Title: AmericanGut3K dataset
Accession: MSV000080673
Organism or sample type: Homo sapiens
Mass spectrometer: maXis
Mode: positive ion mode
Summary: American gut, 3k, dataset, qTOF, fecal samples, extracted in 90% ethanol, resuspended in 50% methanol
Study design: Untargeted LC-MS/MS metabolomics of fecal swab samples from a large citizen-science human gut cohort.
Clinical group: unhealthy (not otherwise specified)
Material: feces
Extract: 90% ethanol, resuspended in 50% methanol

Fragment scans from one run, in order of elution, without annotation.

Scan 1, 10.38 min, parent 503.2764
-----
118.082=28.0,
134.090=28.0,
163.112=45.2,
168.071=22.6,
337.235=21.5,
370.263=23.7,
405.952=55.9,
416.232=28.0,
437.193=74.2,
457.275=96.7,
458.275=58.1,
459.356=37.6,
460.949=33.3,
460.992=22.6,
499.367=22.6,
501.150=25.8,
501.342=100.0,
501.372=97.8
-----

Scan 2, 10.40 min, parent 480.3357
-----
98.983=31.7,
140.009=46.7,
142.950=40.0,
222.065=30.0,
239.150=55.0,
300.821=50.0,
311.136=100.0,
313.309=35.0,
323.079=51.7,
363.177=33.3,
364.177=28.3,
414.964=46.7,
459.331=48.3,
466.391=33.3
-----

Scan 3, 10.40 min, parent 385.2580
-----
101.058=19.2,
109.099=15.2,
186.075=14.4,
383.237=18.4,
383.278=100.0,
385.253=95.2
-----

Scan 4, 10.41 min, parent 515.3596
-----
205.195=3.4,
256.268=4.3,
283.268=3.9,
315.229=3.1,
316.170=4.0,
371.129=4.2,
381.302=5.4,
382.086=2.8,
386.220=3.7,
394.181=2.8,
459.220=3.6,
471.282=4.0,
475.033=3.7,
512.225=3.9,
513.217=5.5,
513.321=3.9,
513.504=5.2,
515.356=100.0
-----

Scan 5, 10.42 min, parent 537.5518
-----
87.044=8.7,
122.102=6.2,
123.118=8.4,
145.086=8.1,
256.258=11.5,
274.271=6.5,
281.291=14.0,
282.224=7.1,
282.279=100.0,
299.302=7.5,
311.282=6.8,
400.997=9.3,
476.981=11.2,
479.317=14.0,
522.524=6.5,
534.399=7.1,
534.595=7.5,
535.384=7.8
-----

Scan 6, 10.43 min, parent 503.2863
-----
85.032=4.2,
123.114=4.9,
133.089=13.0,
141.975=7.2,
184.063=5.4,
332.163=4.3,
339.102=4.5,
385.966=4.9,
427.158=4.3,
437.202=8.1,
457.269=5.2,
458.279=4.7,
500.360=10.5,
500.977=4.5,
501.296=7.6,
501.333=11.0,
501.378=15.7,
503.284=100.0
-----

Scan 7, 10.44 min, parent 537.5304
-----
124.938=9.1,
165.021=8.8,
273.107=7.9,
281.293=13.0,
282.278=100.0,
283.283=28.9,
284.286=9.9,
299.310=37.7,
336.810=8.5,
337.805=8.2,
368.969=10.2,
422.439=8.2,
452.992=7.6,
467.309=9.6,
494.050=8.5,
534.549=7.6,
535.301=10.2,
537.537=89.8
-----

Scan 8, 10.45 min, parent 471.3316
-----
91.040=5.3,
132.102=4.2,
137.003=6.7,
185.087=3.9,
246.230=3.0,
271.289=4.2,
379.310=3.5,
423.325=3.2,
429.304=3.5,
433.290=4.6,
434.227=6.7,
466.534=5.3,
471.330=100.0
-----

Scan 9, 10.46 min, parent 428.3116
-----
82.945=26.3,
87.958=22.1,
90.974=30.5,
170.090=31.6,
222.804=24.2,
358.305=37.9,
371.166=32.6,
426.082=17.9,
426.199=37.9,
426.288=17.9,
426.322=57.9,
428.308=100.0
-----

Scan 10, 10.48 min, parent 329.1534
-----
88.074=12.1,
218.014=8.3,
269.153=6.8,
283.152=5.6,
284.158=9.4,
309.265=5.9,
312.317=5.0,
327.243=4.7,
327.366=6.2,
329.154=100.0
-----

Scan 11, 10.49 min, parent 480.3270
-----
98.985=25.2,
124.935=69.1,
187.024=17.1,
227.205=23.6,
268.174=22.8,
287.137=18.7,
311.138=20.3,
312.138=13.8,
313.132=15.4,
329.170=21.9,
352.160=17.1,
376.156=17.9,
405.251=21.1,
419.230=13.0,
437.008=14.6,
477.265=15.4,
477.331=13.8,
480.321=100.0
-----

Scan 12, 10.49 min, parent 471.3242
-----
132.091=2.7,
171.135=3.9,
280.150=2.4,
307.108=3.4,
334.243=2.8,
349.256=4.1,
400.410=5.6,
405.176=4.0,
407.041=5.9,
428.962=3.7,
429.285=2.7,
468.367=3.0,
468.533=3.0,
469.242=4.1,
471.326=100.0
-----

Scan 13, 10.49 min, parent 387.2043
-----
199.057=18.4,
341.206=33.8,
385.263=100.0,
385.292=53.4
-----

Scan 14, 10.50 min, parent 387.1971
-----
90.979=3.4,
103.013=3.2,
104.991=3.7,
149.131=3.7,
158.965=4.4,
237.112=2.3,
283.137=3.2,
313.149=4.0,
340.333=3.7,
341.195=6.5,
342.200=3.1,
359.203=5.3,
367.272=3.5,
385.253=30.2,
387.200=100.0
-----

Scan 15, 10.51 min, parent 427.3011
-----
198.014=3.6,
220.097=3.8,
222.966=4.8,
263.119=4.8,
367.956=9.0,
407.274=3.6,
425.285=5.2,
427.302=100.0
-----
